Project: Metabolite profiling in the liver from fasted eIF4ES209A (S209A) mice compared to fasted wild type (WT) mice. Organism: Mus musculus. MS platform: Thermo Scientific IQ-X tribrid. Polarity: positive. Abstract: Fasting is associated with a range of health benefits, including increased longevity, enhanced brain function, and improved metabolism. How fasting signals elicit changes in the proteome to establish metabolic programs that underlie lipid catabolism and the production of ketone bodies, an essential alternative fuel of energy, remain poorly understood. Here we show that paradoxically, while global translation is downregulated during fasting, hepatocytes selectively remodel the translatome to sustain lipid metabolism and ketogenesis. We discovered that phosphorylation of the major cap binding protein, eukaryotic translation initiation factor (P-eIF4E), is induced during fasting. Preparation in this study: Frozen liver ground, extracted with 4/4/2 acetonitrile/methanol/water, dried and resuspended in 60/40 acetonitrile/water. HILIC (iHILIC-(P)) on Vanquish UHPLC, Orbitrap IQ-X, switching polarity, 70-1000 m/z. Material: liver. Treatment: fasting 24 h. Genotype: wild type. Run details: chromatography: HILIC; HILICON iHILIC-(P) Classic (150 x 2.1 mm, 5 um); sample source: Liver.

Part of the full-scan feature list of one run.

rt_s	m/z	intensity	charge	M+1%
88	124.087	5.7e6	-	-
89	464.283	2.3e6	1	31
89	496.273	1.9e6	1	28
89	500.304	1.5e6	1	29
89	482.294	1.4e6	1	33
89	344.226	1.3e6	1	20
89	300.326	7.7e5	-	-
89	377.236	7.1e5	-	-
89	331.205	6.4e5	-	-
91	806.569	3.2e7	1	51
91	832.584	5.0e6	1	52
91	834.599	3.1e6	1	53
91	810.599	3.1e6	1	48
91	393.287	2.7e6	1	21
91	830.569	1.9e6	1	53
91	376.260	1.7e6	1	23
91	517.331	9.8e5	1	29
91	355.285	8.5e5	1	19
91	89.618	7.7e5	-	-
94	804.553	1.8e6	1	52
95	782.569	2.4e7	1	47
95	780.553	4.5e6	1	49
95	786.599	3.1e6	1	47
95	361.274	2.9e6	1	24
95	570.283	1.3e6	1	30
95	84.285	1.1e6	-	-
95	546.283	8.1e5	1	34
95	754.538	6.6e5	1	50
97	758.569	4.7e7	1	47
97	756.553	6.7e6	1	45
97	245.186	2.0e6	1	13
97	603.293	1.9e6	1	34
97	621.303	1.5e6	1	28
97	163.039	1.2e6	-	-
97	730.538	1.1e6	1	44
97	732.553	1.1e6	1	43
97	269.102	9.6e5	-	-
97	84.286	7.7e5	-	-
97	734.568	7.2e5	1	44
97	89.619	6.1e5	-	-
